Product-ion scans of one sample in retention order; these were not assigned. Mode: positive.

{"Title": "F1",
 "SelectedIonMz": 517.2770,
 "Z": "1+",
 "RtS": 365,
 "mz": [290.3039, 291.2375, 335.2369, 353.1661, 377.2396, 391.2835, 393.1588, 399.3149, 411.2856, 415.2638, 429.2587, 431.3331, 445.2581, 449.3052, 457.3931, 459.3994, 461.3208, 463.4951, 471.3084, 481.4120, 483.4792, 485.3391, 499.2886, 500.2984],
 "RelativeIntensity": [2, 5, 3, 10, 17, 2, 4, 3, 2, 6, 4, 2, 2, 23, 3, 3, 46, 3, 2, 14, 2, 2, 100, 45]}

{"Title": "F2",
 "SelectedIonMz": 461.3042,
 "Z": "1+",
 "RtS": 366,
 "mz": [307.1978, 313.1720, 325.1736, 327.1733, 335.2295, 337.1089, 339.2431, 341.2474, 349.2328, 351.1999, 353.2226, 359.2253, 365.2394, 375.2416, 377.1765, 379.2168, 387.3047, 391.2279, 393.2283, 401.1932, 405.2485, 415.4033, 419.2788, 425.3024, 433.3051, 442.4362, 443.2820, 444.2779],
 "RelativeIntensity": [5, 3, 4, 6, 11, 9, 10, 4, 3, 78, 9, 7, 5, 3, 30, 6, 5, 10, 8, 3, 32, 5, 28, 20, 17, 4, 100, 4]}

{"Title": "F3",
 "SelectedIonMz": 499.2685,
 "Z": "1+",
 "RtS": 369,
 "mz": [147.0265, 153.0069, 171.0041, 299.1028, 317.1484, 335.1481, 431.1634, 463.3504, 481.2369, 482.0043],
 "RelativeIntensity": [14, 12, 7, 13, 12, 94, 3, 4, 100, 2]}

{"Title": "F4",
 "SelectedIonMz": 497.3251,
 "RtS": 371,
 "mz": [121.1008, 133.1010, 135.1166, 147.0802, 161.0594, 203.1791, 239.0910, 289.1430, 307.1530, 327.1947, 339.1948, 343.1898, 345.2057, 355.1901, 357.2049, 377.2461, 383.2565, 393.2411, 395.2572, 401.2689, 405.2421, 411.2518, 413.2680, 423.2522, 429.2629, 461.3047, 479.3153, 497.3280],
 "RelativeIntensity": [8, 10, 24, 28, 12, 8, 37, 14, 20, 12, 14, 12, 12, 15, 8, 12, 11, 11, 23, 20, 16, 19, 10, 31, 39, 60, 89, 100]}

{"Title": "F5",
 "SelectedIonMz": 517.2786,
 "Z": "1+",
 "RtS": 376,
 "mz": [335.1898, 353.1736, 377.2795, 391.1744, 411.3476, 415.3281, 429.3762, 431.2893, 447.2777, 449.2628, 457.3472, 461.3332, 463.3673, 465.3920, 471.1649, 473.3226, 481.3299, 482.3819, 485.2421, 499.3274, 500.3531],
 "RelativeIntensity": [3, 9, 3, 2, 2, 3, 6, 3, 2, 10, 3, 11, 2, 3, 3, 2, 14, 3, 2, 100, 8]}

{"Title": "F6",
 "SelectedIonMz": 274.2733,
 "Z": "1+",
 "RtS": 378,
 "mz": [100.0522, 101.9660, 138.1605, 145.9890, 159.1289, 171.1599, 175.1812, 200.1698, 203.9414, 212.2722, 213.0687, 218.1436, 232.8979, 238.1867, 239.1382, 242.2720, 246.2810, 256.2321, 257.0902, 266.9720],
 "RelativeIntensity": [3, 3, 7, 2, 3, 5, 4, 10, 10, 4, 7, 22, 4, 9, 23, 6, 12, 100, 33, 8]}

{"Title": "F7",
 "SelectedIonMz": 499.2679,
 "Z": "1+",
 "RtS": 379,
 "mz": [123.0758, 147.0054, 152.9983, 171.0311, 299.1200, 317.1270, 335.1611, 481.2468],
 "RelativeIntensity": [4, 20, 19, 10, 16, 18, 91, 100]}

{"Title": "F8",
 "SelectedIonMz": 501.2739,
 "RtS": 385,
 "mz": [111.0802, 123.0801, 124.0833, 147.0801, 148.0835, 149.0864, 153.0907, 154.0938, 171.1016, 465.2946, 483.3073],
 "RelativeIntensity": [2, 12, 6, 100, 69, 15, 7, 5, 2, 3, 2]}

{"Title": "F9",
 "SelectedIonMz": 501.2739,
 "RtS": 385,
 "mz": [147.0307, 147.9958, 153.0135, 154.0152, 171.0334, 172.0524, 300.1620, 301.1617, 317.1444, 318.1783, 319.1483, 335.1675, 336.1872, 337.1637, 371.2153, 377.2569, 433.2169, 447.2670, 455.3884, 465.2904, 483.2850],
 "RelativeIntensity": [7, 5, 5, 4, 3, 2, 4, 4, 3, 5, 6, 7, 16, 22, 3, 2, 4, 4, 7, 17, 100]}

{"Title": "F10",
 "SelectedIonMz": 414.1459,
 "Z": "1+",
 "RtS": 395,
 "mz": [288.1145, 289.0515, 290.1469, 327.1162, 329.2555, 330.1568, 339.1931, 340.0904, 343.1427, 344.1685, 345.1943, 346.2640, 353.1625, 357.2383, 358.1033, 359.0751, 367.2732, 368.2684, 369.2061, 370.1861, 371.0979, 377.2362, 378.3378, 385.3156, 386.2735, 395.2179, 396.2263, 397.2204],
 "RelativeIntensity": [4, 18, 14, 4, 6, 4, 9, 4, 9, 6, 13, 8, 5, 21, 44, 6, 7, 4, 7, 3, 6, 4, 5, 3, 5, 100, 80, 11]}

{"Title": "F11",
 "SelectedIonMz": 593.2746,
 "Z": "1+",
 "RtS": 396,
 "mz": [401.2576, 455.4177, 457.3011, 465.3749, 469.3069, 473.2092, 491.3625, 507.3110, 509.3464, 519.2018, 521.3869, 523.4830, 524.3008, 525.3309, 532.8528, 533.5412, 534.4701, 535.4365, 537.3329, 549.5068, 557.2916, 565.2848, 574.4374, 575.3857, 576.3997],
 "RelativeIntensity": [3, 3, 9, 7, 5, 5, 4, 3, 3, 3, 3, 4, 4, 22, 6, 10, 5, 3, 7, 5, 11, 6, 15, 100, 15]}

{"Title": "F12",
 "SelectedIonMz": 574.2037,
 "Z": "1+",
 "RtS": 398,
 "mz": [291.2493, 335.2602, 369.1873, 447.3510, 453.2960, 471.3743, 485.4070, 489.3893, 499.3319, 501.3282, 502.3475, 505.3871, 511.3784, 513.3526, 514.6787, 515.4200, 516.3950, 517.3489, 518.2847, 529.4377, 537.4382, 538.4619, 539.4500, 546.2587, 547.3466, 555.4190, 556.4204, 557.3392],
 "RelativeIntensity": [10, 6, 12, 14, 6, 6, 8, 6, 6, 18, 7, 13, 6, 6, 10, 100, 68, 9, 9, 14, 13, 13, 7, 14, 8, 96, 91, 16]}

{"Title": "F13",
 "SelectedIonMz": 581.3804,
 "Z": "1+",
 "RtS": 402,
 "mz": [355.1346, 361.2652, 373.1882, 375.3202, 389.2085, 411.3832, 427.2164, 429.2384, 441.2477, 443.3144, 445.2990, 455.3004, 457.2707, 477.3854, 479.3123, 493.3340, 495.3331, 497.3499, 511.3570, 512.5417, 513.3463, 523.3336, 525.3011, 537.4137, 545.4044, 562.4103, 563.3876, 564.3511],
 "RelativeIntensity": [5, 5, 8, 3, 6, 8, 6, 4, 6, 3, 19, 4, 17, 3, 11, 5, 24, 12, 9, 11, 89, 7, 9, 4, 13, 14, 100, 4]}

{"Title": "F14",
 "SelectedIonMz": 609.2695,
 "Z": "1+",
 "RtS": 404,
 "mz": [473.3759, 485.1525, 496.3921, 507.3879, 523.3367, 525.3326, 533.2250, 536.2545, 537.3339, 539.3870, 540.3950, 541.3231, 549.4174, 550.3193, 551.4189, 552.3311, 553.2667, 563.4037, 564.4260, 565.3866, 572.4870, 573.3847, 577.4037, 581.3702, 590.4279, 591.3676, 592.3900, 600.2150],
 "RelativeIntensity": [4, 5, 3, 3, 6, 6, 4, 3, 6, 5, 5, 18, 6, 8, 5, 3, 9, 6, 3, 6, 3, 11, 4, 3, 27, 100, 9, 8]}

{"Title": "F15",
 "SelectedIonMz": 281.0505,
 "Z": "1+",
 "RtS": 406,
 "mz": [149.1518, 156.0610, 165.2065, 170.1362, 179.2215, 184.1333, 221.1790, 225.1172, 245.1868, 246.1714, 262.2520, 263.1751, 264.1955],
 "RelativeIntensity": [2, 3, 3, 2, 3, 2, 2, 2, 39, 16, 3, 100, 40]}

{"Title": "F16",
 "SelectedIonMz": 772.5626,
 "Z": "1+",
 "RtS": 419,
 "mz": [95.0849, 97.1007, 109.1007, 111.1164, 121.1006, 123.1165, 133.1011, 135.1161, 147.1164, 155.1423, 156.1362, 161.1325, 163.1483, 165.1267, 175.1474, 179.1425, 245.2258, 253.2528, 263.2364, 280.2626, 281.2464, 298.2733, 299.2575, 307.1086, 363.1714, 419.2336, 475.2963],
 "RelativeIntensity": [6, 5, 5, 3, 3, 3, 2, 2, 3, 4, 2, 3, 4, 3, 2, 2, 20, 5, 24, 11, 18, 20, 7, 15, 100, 36, 5]}

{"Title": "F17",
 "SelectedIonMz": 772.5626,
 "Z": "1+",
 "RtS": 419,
 "mz": [245.2603, 263.1722, 280.1879, 281.1874, 298.1834, 419.2189, 475.2399, 704.5385, 736.3073, 737.2946, 740.5756, 752.9940, 754.4200, 755.5244],
 "RelativeIntensity": [3, 6, 15, 5, 84, 4, 31, 3, 2, 2, 2, 3, 100, 5]}

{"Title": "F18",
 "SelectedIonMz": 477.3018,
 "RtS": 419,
 "mz": [109.1008, 121.1008, 133.1012, 253.0548, 307.1087, 308.1122, 309.1143, 341.1716, 363.1677, 364.1747, 365.1772, 375.2323, 393.2423, 395.2323, 409.2366, 420.2365, 421.2389, 449.3089, 459.2880, 477.3023],
 "RelativeIntensity": [2, 2, 3, 2, 8, 20, 20, 4, 15, 62, 100, 2, 5, 3, 2, 5, 20, 3, 8, 52]}

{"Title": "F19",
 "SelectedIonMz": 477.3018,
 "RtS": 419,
 "mz": [364.1713, 365.1838, 393.2440, 409.2118, 419.3489, 420.2594, 421.2449, 441.2640, 459.3118],
 "RelativeIntensity": [6, 10, 2, 2, 5, 32, 100, 3, 19]}

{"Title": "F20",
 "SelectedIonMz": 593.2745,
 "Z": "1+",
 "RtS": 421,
 "mz": [389.1832, 401.1654, 457.3202, 465.3107, 469.3421, 491.3039, 507.4620, 509.4097, 523.3928, 524.4169, 525.3533, 533.2883, 534.3600, 535.3350, 537.3410, 547.4091, 549.3277, 557.2828, 561.4351, 565.4487, 574.5190, 575.3902, 576.4181],
 "RelativeIntensity": [3, 2, 3, 2, 2, 4, 4, 3, 4, 4, 18, 100, 22, 3, 5, 5, 3, 11, 2, 6, 15, 65, 6]}

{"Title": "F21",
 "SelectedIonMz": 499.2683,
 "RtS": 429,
 "mz": [147.0389, 153.0375, 171.0580, 279.1469, 299.2524, 317.1778, 335.1847, 413.2872, 431.3797, 443.2663, 463.3164, 481.2926],
 "RelativeIntensity": [12, 9, 5, 2, 9, 12, 100, 2, 5, 2, 5, 93]}

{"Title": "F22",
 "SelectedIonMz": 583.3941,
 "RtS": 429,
 "mz": [307.1538, 357.2869, 363.2397, 375.2517, 391.2090, 427.4121, 429.2283, 439.3402, 441.3115, 443.2957, 447.3508, 459.2847, 481.3455, 495.3039, 496.4754, 497.3571, 513.4283, 514.5290, 515.3663, 527.3936, 547.4094, 564.4194, 565.4084],
 "RelativeIntensity": [2, 2, 3, 3, 3, 3, 6, 3, 3, 3, 7, 9, 2, 4, 2, 15, 4, 7, 39, 3, 6, 12, 100]}

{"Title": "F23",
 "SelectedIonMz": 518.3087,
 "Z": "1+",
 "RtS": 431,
 "mz": [123.8310, 137.0104, 147.0802, 148.0837, 234.1102, 272.0720, 274.2722, 290.2651, 444.2209],
 "RelativeIntensity": [26, 23, 100, 58, 25, 28, 43, 72, 25]}

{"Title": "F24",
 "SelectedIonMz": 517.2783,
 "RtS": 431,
 "mz": [95.0845, 101.1272, 123.1162, 129.0096, 133.1005, 146.1358, 147.0801, 171.0575, 183.8496, 183.9835, 195.9505, 229.0613, 275.0160, 293.1351, 336.1597, 345.1608, 357.1606, 359.2064, 375.1768, 393.2244, 395.7961, 405.1881, 413.2249, 431.2411, 443.2304, 449.2834, 481.2831, 499.3015],
 "RelativeIntensity": [4, 4, 4, 7, 13, 5, 100, 7, 4, 4, 4, 4, 5, 6, 4, 4, 6, 4, 4, 16, 4, 5, 6, 9, 5, 6, 6, 18]}

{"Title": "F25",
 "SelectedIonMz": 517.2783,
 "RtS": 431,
 "mz": [335.1499, 353.2047, 377.2865, 391.2406, 393.2313, 403.2474, 411.3503, 415.3149, 429.2346, 431.2053, 433.3274, 443.2736, 447.2873, 449.2203, 457.2583, 459.3365, 461.2428, 463.3532, 471.4189, 481.4223, 482.3815, 485.3374, 489.3896, 499.2767, 500.3820],
 "RelativeIntensity": [6, 23, 2, 2, 4, 2, 2, 3, 6, 4, 3, 3, 3, 14, 5, 3, 14, 4, 2, 8, 2, 3, 2, 100, 15]}

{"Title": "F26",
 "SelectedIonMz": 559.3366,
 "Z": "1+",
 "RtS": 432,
 "mz": [274.1938, 290.2091, 355.0894, 387.3311, 435.2496, 439.1957, 457.3472, 471.1836, 474.4469, 475.3506, 483.3853, 489.3157, 490.5687, 491.3380, 501.3629, 502.3296, 503.3390, 505.3760, 513.4024, 514.4333, 515.4614, 523.3732, 524.4187, 527.2462, 531.3504, 540.4778, 541.3790, 542.2808],
 "RelativeIntensity": [3, 3, 3, 3, 3, 6, 4, 4, 3, 5, 3, 3, 4, 11, 11, 4, 7, 3, 6, 3, 3, 11, 4, 6, 4, 25, 100, 11]}

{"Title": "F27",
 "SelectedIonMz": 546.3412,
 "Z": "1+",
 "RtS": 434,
 "mz": [189.0689, 335.2131, 337.2020, 353.1868, 483.2903, 499.9893, 501.2309, 527.3983, 528.4435, 529.4078],
 "RelativeIntensity": [4, 7, 4, 71, 65, 2, 100, 3, 8, 16]}

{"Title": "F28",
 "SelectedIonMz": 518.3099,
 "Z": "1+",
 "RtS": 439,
 "mz": [94.8997, 102.1175, 147.0800, 229.7911, 265.2175, 296.8013, 305.0698, 376.9194, 420.3941],
 "RelativeIntensity": [34, 41, 100, 37, 34, 44, 34, 44, 40]}

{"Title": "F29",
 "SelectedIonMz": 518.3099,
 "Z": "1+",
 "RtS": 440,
 "mz": [290.0872, 353.2017, 433.3388, 462.2170, 482.4034, 483.3233, 499.7171, 500.5584, 501.2558],
 "RelativeIntensity": [4, 9, 5, 4, 3, 25, 7, 54, 100]}

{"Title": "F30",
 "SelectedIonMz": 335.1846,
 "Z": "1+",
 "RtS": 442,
 "mz": [85.1151, 99.0434, 109.0851, 111.1402, 115.1225, 123.1046, 125.0976, 134.9981, 147.0191, 153.0174, 165.1115, 171.0579, 237.1779, 245.1636, 249.1443, 251.2669, 277.2471, 279.1054, 289.0778, 299.1517, 307.2574, 317.1474, 318.1842],
 "RelativeIntensity": [7, 31, 8, 27, 3, 8, 6, 11, 96, 86, 12, 100, 2, 2, 3, 2, 2, 8, 3, 8, 3, 69, 2]}

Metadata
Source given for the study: soil microbial community
Acquired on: LTQ Orbitrap Velos Pro
Study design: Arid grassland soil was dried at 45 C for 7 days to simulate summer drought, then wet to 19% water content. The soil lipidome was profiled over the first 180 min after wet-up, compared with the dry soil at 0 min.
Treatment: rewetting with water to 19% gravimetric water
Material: arid grassland soil
Time: 10 min after wet-up
Method: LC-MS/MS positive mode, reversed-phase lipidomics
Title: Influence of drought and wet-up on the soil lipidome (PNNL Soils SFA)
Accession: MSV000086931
